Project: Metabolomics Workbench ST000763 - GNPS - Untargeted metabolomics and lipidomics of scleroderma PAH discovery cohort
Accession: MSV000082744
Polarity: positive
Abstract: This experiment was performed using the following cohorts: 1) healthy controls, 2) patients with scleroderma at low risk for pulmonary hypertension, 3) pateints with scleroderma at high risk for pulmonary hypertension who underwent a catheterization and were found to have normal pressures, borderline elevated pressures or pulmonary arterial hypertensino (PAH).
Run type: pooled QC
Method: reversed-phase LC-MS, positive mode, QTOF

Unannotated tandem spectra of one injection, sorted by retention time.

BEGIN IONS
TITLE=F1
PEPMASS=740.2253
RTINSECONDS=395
185.071 4
313.270 11
599.507 100
END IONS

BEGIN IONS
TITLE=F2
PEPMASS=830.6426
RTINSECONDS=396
124.998 2
184.073 49
185.075 6
647.477 3
647.502 13
743.570 20
747.580 3
771.457 3
771.491 15
772.580 100
812.587 5
812.623 2
827.938 3
828.035 2
END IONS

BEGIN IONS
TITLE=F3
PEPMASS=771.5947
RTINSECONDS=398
184.073 20
185.076 4
186.076 2
504.339 1
577.516 1
599.499 3
723.490 6
760.583 37
761.582 3
763.594 1
771.600 100
END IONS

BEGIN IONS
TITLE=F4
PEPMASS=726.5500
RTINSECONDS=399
266.284 4
361.272 55
362.276 100
363.279 66
364.260 40
365.263 57
366.267 32
439.296 4
485.285 9
486.288 9
583.510 5
584.515 10
585.516 86
708.521 10
END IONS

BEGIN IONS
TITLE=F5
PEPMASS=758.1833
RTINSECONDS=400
124.999 2
184.073 100
185.076 5
739.608 1
END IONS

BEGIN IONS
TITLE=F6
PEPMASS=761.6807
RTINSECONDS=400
86.097 5
125.000 11
166.063 2
184.072 100
184.856 4
184.961 6
185.074 40
496.339 3
497.342 5
505.347 2
578.522 2
759.157 18
END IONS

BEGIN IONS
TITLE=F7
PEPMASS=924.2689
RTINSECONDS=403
223.062 2
266.996 3
281.051 7
341.019 8
355.070 21
371.099 20
415.033 2
429.087 21
445.120 14
503.103 4
519.140 3
651.141 2
889.231 12
924.266 100
END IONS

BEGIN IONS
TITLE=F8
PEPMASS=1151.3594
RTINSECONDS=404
184.072 9
355.061 5
371.097 6
445.120 5
447.116 5
599.498 4
723.494 9
760.584 79
761.575 7
780.559 4
781.557 5
782.564 100
783.578 10
786.607 5
END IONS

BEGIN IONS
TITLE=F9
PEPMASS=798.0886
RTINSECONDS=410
146.981 2
184.073 40
185.077 3
502.326 4
603.526 2
608.565 6
625.516 12
626.518 8
749.507 13
750.510 10
786.597 100
787.601 86
788.601 4
798.088 25
END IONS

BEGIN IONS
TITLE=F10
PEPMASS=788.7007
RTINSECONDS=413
86.098 3
125.000 7
184.072 100
185.075 56
186.077 30
525.372 2
786.086 11
END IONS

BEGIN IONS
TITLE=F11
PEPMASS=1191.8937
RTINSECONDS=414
184.073 17
625.515 4
749.520 4
760.579 4
786.598 100
787.603 69
788.611 23
789.621 6
808.582 33
809.581 52
810.591 57
811.597 29
812.628 4
1191.880 77
END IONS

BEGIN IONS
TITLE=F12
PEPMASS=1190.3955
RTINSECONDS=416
184.072 8
749.506 10
760.586 6
774.597 6
785.624 3
786.600 100
787.605 28
788.599 5
788.624 6
806.554 4
808.580 93
809.579 6
810.591 6
812.606 5
END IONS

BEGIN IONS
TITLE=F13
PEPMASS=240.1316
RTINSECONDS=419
84.086 1
85.041 42
127.058 5
127.087 100
127.922 5
128.057 5
156.072 4
181.100 5
198.091 24
198.119 13
198.956 3
223.112 2
END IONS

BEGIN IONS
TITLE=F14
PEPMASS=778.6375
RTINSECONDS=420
184.073 21
185.077 3
186.079 3
386.281 1
387.289 3
388.295 4
389.295 4
390.281 2
579.530 1
593.547 1
595.466 1
637.554 41
720.590 100
743.622 2
END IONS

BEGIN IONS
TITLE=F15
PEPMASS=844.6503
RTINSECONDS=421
184.073 19
659.597 3
745.585 1
786.601 100
END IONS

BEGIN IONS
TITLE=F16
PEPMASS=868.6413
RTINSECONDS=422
184.073 10
808.510 1
809.540 2
810.600 100
868.638 54
END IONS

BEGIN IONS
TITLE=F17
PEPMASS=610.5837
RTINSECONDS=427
59.063 15
264.268 1
312.259 2
337.280 3
338.278 3
339.280 2
369.360 2
534.530 6
574.497 1
575.500 14
592.539 1
593.485 1
593.529 2
610.586 100
END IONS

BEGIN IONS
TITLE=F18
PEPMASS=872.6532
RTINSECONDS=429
184.073 15
185.076 1
772.615 1
773.617 1
785.566 1
785.651 8
813.535 1
813.619 4
814.616 38
869.897 1
872.650 100
END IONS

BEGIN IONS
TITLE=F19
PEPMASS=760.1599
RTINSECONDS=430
86.098 1
124.999 3
184.073 100
185.076 5
741.628 2
742.621 1
757.206 1
END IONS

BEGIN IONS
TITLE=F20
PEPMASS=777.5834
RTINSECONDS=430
184.074 9
295.319 4
307.299 4
308.304 3
385.273 80
386.276 100
392.292 49
393.295 39
508.286 4
509.285 7
636.545 46
759.549 9
762.598 7
770.607 4
END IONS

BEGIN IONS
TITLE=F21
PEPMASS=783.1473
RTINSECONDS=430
184.073 100
599.544 22
599.572 15
642.539 14
722.544 23
723.552 48
724.545 18
725.509 14
759.635 11
762.577 18
762.607 32
763.603 12
765.618 9
781.615 89
END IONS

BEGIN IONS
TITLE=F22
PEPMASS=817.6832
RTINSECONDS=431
124.999 1
184.073 29
185.076 1
465.341 4
632.571 1
758.514 3
759.631 38
760.583 1
761.585 8
799.662 2
817.672 100
END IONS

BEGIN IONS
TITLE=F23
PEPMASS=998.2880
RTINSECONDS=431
223.064 1
266.997 2
281.051 5
297.082 1
341.019 6
355.069 20
371.100 19
429.087 14
445.119 12
503.106 7
519.136 2
725.159 1
963.250 12
998.284 100
END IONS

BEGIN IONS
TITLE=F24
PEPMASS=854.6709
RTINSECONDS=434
184.073 12
219.174 2
753.567 2
794.627 1
796.620 100
838.642 1
854.673 20
END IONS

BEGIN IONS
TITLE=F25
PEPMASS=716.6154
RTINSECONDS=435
100.112 16
321.213 6
322.217 4
339.289 14
378.270 6
378.292 2
413.777 5
414.288 6
462.312 3
506.356 12
507.357 4
575.528 9
609.252 3
716.614 100
END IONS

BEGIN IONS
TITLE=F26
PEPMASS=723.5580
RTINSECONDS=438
429.380 1
579.539 2
580.538 23
581.539 22
582.542 100
705.570 1
723.558 94
END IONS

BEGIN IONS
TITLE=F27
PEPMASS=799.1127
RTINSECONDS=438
184.073 100
185.076 9
657.571 18
658.572 4
748.540 5
751.521 6
781.642 4
785.648 8
786.649 14
787.654 6
788.613 35
789.617 22
790.618 12
799.108 31
END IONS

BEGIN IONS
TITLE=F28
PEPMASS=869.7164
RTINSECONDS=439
184.073 17
811.665 100
END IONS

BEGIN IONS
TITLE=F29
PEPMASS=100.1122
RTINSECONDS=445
53.042 3
55.058 100
83.088 67
100.114 66
END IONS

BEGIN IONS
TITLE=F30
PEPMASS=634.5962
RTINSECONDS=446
133.086 6
239.146 20
261.223 5
269.223 4
287.236 9
311.262 7
313.275 62
335.262 6
337.274 25
339.288 24
361.272 10
599.502 65
617.512 48
634.595 100
END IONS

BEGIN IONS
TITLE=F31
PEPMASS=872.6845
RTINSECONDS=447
184.072 14
813.567 1
814.629 100
END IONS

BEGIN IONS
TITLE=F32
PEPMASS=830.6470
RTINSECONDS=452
184.073 66
185.075 8
361.275 5
470.344 5
632.612 4
647.502 5
650.608 4
668.625 13
770.599 4
771.488 7
772.621 100
774.547 6
812.662 4
822.653 5
END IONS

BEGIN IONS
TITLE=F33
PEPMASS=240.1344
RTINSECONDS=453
73.029 3
85.041 38
114.034 3
127.086 74
139.045 4
156.070 3
180.069 5
195.119 4
195.135 4
198.086 19
198.117 10
198.161 4
223.116 4
240.134 100
END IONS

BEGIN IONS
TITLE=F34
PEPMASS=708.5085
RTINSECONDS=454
383.138 1
439.204 4
495.265 18
551.327 23
607.390 35
663.453 75
667.227 1
667.249 1
708.510 100
END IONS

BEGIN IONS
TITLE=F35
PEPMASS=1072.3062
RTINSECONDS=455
221.083 3
266.999 3
281.051 10
297.082 3
341.018 9
355.070 30
371.101 34
429.089 24
445.120 27
503.108 14
519.139 6
577.127 4
1037.269 27
1072.303 100
END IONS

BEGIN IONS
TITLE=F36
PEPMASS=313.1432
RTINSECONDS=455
91.055 100
93.037 2
121.027 7
127.082 3
149.023 89
205.085 39
212.106 3
239.070 9
272.098 4
313.147 50
END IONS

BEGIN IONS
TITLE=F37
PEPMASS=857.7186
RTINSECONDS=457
184.072 19
758.553 1
781.649 1
797.646 1
798.624 1
799.664 100
END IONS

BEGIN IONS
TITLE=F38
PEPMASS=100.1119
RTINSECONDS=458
53.041 4
54.892 1
55.057 100
83.087 76
100.114 71
END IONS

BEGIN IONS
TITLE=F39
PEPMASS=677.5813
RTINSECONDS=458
59.063 34
579.504 2
579.535 66
617.161 11
677.572 100
END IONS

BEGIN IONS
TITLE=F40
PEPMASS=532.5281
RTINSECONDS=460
89.060 8
115.022 2
133.088 4
143.012 7
143.020 5
151.096 36
161.029 4
329.215 18
333.297 2
333.312 2
347.315 4
515.356 2
515.412 47
532.529 100
END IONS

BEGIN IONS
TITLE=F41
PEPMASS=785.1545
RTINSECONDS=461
86.097 9
184.072 100
185.074 9
774.637 36
END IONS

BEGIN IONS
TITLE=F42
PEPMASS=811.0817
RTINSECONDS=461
86.101 3
184.074 21
626.578 15
626.596 3
627.587 72
750.573 20
751.585 100
752.566 4
787.674 3
808.652 3
END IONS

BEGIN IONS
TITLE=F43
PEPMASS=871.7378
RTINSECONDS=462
184.072 16
813.682 100
871.736 13
END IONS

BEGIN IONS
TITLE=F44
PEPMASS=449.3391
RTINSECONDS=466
59.063 54
100.113 2
162.947 1
265.154 1
279.187 1
323.201 3
350.204 1
350.346 4
366.206 1
410.326 1
419.316 18
428.803 2
449.336 100
END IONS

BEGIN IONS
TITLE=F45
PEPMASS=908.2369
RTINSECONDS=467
184.071 1
223.061 2
266.998 2
281.052 4
297.083 2
341.016 5
355.068 18
371.100 18
429.086 9
445.118 12
503.103 1
521.117 1
850.664 17
908.234 100
END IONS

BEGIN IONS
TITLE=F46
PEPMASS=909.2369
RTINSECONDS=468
184.072 3
281.049 4
341.014 4
355.068 11
356.070 7
371.099 12
372.100 8
429.087 5
430.087 4
445.117 6
446.121 7
850.666 26
851.672 11
909.234 100
END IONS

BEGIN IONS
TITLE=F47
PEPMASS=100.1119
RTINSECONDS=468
53.042 4
54.891 1
55.058 100
58.069 1
83.088 78
100.114 75
END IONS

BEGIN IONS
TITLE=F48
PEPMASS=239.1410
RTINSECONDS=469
84.079 6
102.093 7
105.036 12
127.052 9
128.032 7
154.091 11
155.043 15
163.072 18
170.085 16
180.972 21
197.088 15
197.142 15
211.144 9
239.140 100
END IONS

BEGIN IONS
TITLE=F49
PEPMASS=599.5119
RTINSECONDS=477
59.063 14
313.271 7
325.273 6
564.501 9
582.382 6
582.539 6
599.506 100
END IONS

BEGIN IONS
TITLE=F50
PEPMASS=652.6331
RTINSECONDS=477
59.062 11
264.270 4
268.304 3
337.267 15
355.281 14
355.329 9
379.293 5
491.408 4
547.462 5
553.558 11
616.605 6
617.552 8
634.616 20
652.630 100
END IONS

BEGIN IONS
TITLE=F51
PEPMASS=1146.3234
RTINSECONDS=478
221.082 2
266.998 2
281.050 5
341.017 5
355.069 19
371.099 18
429.087 17
445.118 14
503.106 6
519.137 3
577.121 2
1095.256 2
1111.284 18
1146.320 100
END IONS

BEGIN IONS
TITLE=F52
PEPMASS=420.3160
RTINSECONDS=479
100.117 5
118.917 3
149.021 3
162.945 16
184.072 4
185.082 3
222.029 4
250.257 5
313.002 10
325.037 9
343.047 4
392.309 7
411.313 13
420.316 100
END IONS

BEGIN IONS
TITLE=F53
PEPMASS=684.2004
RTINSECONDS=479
147.065 2
207.032 3
221.084 6
266.998 3
281.049 4
295.103 2
324.988 1
341.017 22
355.069 14
400.983 3
429.087 33
445.121 1
489.052 1
684.201 100
END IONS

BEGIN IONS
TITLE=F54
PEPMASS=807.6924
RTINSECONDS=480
184.072 4
387.289 1
388.292 1
420.316 1
594.606 1
624.496 1
624.627 7
666.594 1
748.502 1
748.539 1
748.609 23
749.633 1
801.695 1
807.688 100
END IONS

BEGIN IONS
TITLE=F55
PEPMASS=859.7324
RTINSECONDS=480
184.073 19
640.597 2
760.577 1
764.597 1
783.665 1
800.543 1
801.683 100
823.663 1
859.729 18
END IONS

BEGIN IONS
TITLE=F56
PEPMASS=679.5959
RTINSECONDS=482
59.063 29
262.252 1
379.286 1
380.288 1
382.300 1
562.573 1
579.588 2
580.590 5
602.583 4
603.570 1
603.592 1
620.591 1
677.474 1
679.599 100
END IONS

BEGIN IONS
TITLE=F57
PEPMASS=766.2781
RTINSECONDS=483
100.111 15
100.117 26
184.073 67
361.274 10
468.374 34
469.379 34
491.369 34
492.398 34
493.377 17
580.539 56
581.538 25
625.489 26
666.621 100
END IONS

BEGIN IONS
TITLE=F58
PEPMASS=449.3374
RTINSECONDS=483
59.064 61
84.082 2
350.339 18
366.202 1
419.306 8
420.304 4
420.323 3
449.340 100
END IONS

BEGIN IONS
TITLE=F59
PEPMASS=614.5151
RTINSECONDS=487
83.084 2
100.113 25
266.995 2
281.015 3
313.280 2
327.290 1
341.294 1
549.332 1
563.339 2
563.350 2
579.358 2
579.525 9
597.470 2
614.515 100
END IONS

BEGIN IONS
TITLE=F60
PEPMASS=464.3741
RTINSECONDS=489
74.098 58
171.145 6
294.205 6
296.163 8
323.190 9
341.001 7
343.016 24
413.309 10
413.818 15
425.326 10
429.079 15
431.085 13
434.326 25
464.368 100
END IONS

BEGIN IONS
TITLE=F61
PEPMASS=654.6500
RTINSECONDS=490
59.064 15
100.109 10
184.071 100
250.250 8
262.250 16
264.270 12
290.288 30
337.265 9
591.573 82
591.602 21
609.578 6
609.607 25
619.573 13
636.640 45
END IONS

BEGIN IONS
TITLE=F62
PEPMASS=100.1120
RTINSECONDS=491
53.041 3
55.057 100
83.087 75
100.114 66
END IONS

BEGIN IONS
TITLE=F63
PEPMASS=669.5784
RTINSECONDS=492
59.062 100
427.324 30
633.613 49
651.638 25
END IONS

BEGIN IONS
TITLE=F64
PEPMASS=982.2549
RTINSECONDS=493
266.999 3
281.049 5
297.086 2
326.969 1
341.015 6
355.069 14
371.103 17
429.090 9
445.120 10
503.096 1
519.140 3
521.099 1
979.096 2
982.253 100
END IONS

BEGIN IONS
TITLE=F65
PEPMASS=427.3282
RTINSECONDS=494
86.096 1
100.115 1
101.115 1
162.947 13
184.073 2
222.019 4
264.268 6
286.685 1
295.205 1
308.211 2
382.180 1
406.334 1
418.320 21
427.327 100
END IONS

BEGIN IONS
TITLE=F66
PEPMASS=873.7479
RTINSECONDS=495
184.072 16
786.596 1
815.696 100
873.746 19
END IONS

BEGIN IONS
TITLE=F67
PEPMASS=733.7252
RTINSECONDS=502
59.064 3
184.073 12
248.239 4
262.253 17
280.269 8
282.279 3
429.362 4
548.363 3
598.592 3
598.610 8
616.599 100
631.607 3
634.610 33
716.521 8
END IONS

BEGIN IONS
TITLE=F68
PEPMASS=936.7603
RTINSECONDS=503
184.073 6
792.623 3
838.687 2
851.698 14
878.698 100
END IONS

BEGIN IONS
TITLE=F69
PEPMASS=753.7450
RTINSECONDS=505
132.111 3
132.138 33
300.293 3
362.275 4
393.292 5
630.616 7
636.622 33
654.636 100
666.653 5
671.552 5
671.610 62
694.485 4
694.525 5
753.738 67
END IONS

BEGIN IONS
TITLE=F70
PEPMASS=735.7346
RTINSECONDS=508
88.113 18
184.073 3
236.236 1
262.254 2
264.268 5
282.280 2
339.287 2
612.602 2
618.615 9
630.615 32
636.626 21
648.629 13
718.539 2
735.729 100
END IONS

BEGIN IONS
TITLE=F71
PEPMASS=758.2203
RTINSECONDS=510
147.065 2
184.073 1
207.033 1
221.085 3
266.998 1
281.051 18
295.105 1
326.968 1
341.017 9
355.069 6
415.035 6
429.088 10
503.106 14
758.220 100
END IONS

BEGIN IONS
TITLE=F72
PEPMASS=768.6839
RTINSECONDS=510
88.078 7
88.114 15
184.073 32
282.276 7
310.314 16
361.278 3
369.351 9
579.529 15
585.521 4
627.530 28
669.652 6
709.497 4
766.117 7
768.682 100
END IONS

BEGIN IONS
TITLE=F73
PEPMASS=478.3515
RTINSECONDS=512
88.076 10
88.113 100
149.023 2
427.826 5
END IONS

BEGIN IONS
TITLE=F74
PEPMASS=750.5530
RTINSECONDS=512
88.113 7
100.111 2
102.128 1
263.256 1
310.312 3
627.629 1
631.632 2
632.624 6
633.633 21
645.636 5
650.638 5
651.645 28
663.648 2
750.555 100
END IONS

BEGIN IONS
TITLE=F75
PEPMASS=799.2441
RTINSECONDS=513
59.064 6
184.072 26
462.374 4
658.614 3
670.604 13
758.567 4
760.611 3
782.582 6
799.241 100
END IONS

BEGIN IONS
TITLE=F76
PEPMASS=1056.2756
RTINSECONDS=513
223.065 1
266.997 1
281.051 3
297.080 1
341.017 4
355.068 13
371.099 17
429.088 7
445.119 10
503.107 1
519.134 2
1056.271 100
END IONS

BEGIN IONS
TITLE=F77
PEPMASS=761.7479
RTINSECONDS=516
184.072 49
185.077 9
264.268 11
278.283 9
282.277 4
308.294 4
310.308 6
337.274 5
626.609 3
626.632 4
644.633 100
662.645 30
744.546 7
761.745 33
END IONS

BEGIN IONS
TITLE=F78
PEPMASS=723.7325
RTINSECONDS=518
88.113 32
250.250 1
264.268 9
282.277 2
369.351 4
370.355 6
588.607 1
600.607 5
606.614 3
618.615 53
624.625 12
636.625 21
721.413 1
723.730 100
END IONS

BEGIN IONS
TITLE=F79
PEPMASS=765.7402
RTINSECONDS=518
59.064 8
100.112 5
102.127 4
264.266 17
308.295 15
579.532 12
580.538 73
630.618 22
648.628 100
666.637 31
705.487 5
706.518 5
748.522 17
765.730 58
END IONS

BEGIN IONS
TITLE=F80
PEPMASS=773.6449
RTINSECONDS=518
59.062 1
184.074 16
185.078 1
419.327 1
632.626 4
656.616 3
658.615 2
659.618 1
674.626 3
688.634 5
711.613 1
713.549 2
756.563 3
773.634 100
END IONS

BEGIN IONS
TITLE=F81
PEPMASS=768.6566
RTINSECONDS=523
88.079 11
88.113 100
89.116 9
184.074 39
361.285 10
467.367 55
495.407 36
545.441 9
545.460 10
579.532 52
627.540 42
669.660 11
702.531 9
709.515 11
END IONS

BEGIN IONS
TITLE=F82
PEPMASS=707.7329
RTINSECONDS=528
88.113 13
268.298 8
286.307 6
524.479 8
590.622 19
608.633 100
620.627 6
630.542 7
644.637 19
672.572 8
672.629 6
690.588 6
690.728 6
707.735 69
END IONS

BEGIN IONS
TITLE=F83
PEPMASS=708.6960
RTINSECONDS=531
59.063 17
409.330 7
411.346 11
435.345 10
437.362 2
463.377 3
491.407 2
547.469 2
575.502 11
603.533 2
609.634 5
632.629 6
650.644 1
708.691 100
END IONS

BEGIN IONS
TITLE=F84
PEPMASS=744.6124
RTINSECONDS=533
184.073 86
308.297 22
310.311 30
337.274 32
339.287 26
369.349 26
471.348 23
473.356 14
499.379 14
501.388 12
521.453 100
603.528 38
726.538 11
726.669 9
END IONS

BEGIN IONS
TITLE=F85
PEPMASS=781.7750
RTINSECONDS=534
132.138 75
146.980 5
184.072 18
223.042 5
475.329 4
598.487 31
598.548 11
682.660 7
722.482 57
728.617 7
746.623 29
764.623 5
781.769 100
END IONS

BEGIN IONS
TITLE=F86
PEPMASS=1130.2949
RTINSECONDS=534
266.997 1
281.050 2
297.084 1
341.016 2
355.069 9
371.100 14
429.085 7
445.118 10
503.105 2
519.138 2
1130.290 100
END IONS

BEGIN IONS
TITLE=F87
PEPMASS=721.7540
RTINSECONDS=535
59.064 2
88.114 26
184.070 3
266.285 3
369.348 3
370.359 5
451.220 3
580.539 8
616.637 7
622.625 4
634.646 27
658.648 4
686.616 2
721.749 100
END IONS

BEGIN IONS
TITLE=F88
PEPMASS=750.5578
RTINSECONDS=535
88.114 2
264.268 1
310.310 2
632.638 1
633.634 8
651.650 2
693.346 1
709.378 100
750.555 26
END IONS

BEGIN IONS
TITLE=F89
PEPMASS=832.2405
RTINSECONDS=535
207.032 1
221.084 6
266.998 2
281.051 10
295.103 1
341.019 4
355.070 30
400.987 1
415.035 4
429.086 6
503.107 6
577.127 2
815.213 1
832.236 100
END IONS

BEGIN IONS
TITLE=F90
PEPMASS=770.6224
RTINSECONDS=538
184.074 49
311.263 9
363.276 9
473.366 19
497.373 11
499.374 27
501.382 11
547.476 100
629.549 9
688.634 13
705.465 11
708.629 36
710.391 11
712.376 18
END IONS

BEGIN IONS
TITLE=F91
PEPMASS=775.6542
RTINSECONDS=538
59.063 5
184.071 13
262.252 8
290.288 5
445.204 14
616.169 4
640.619 2
640.653 2
658.649 55
674.639 7
676.659 21
715.456 64
773.117 2
775.648 100
END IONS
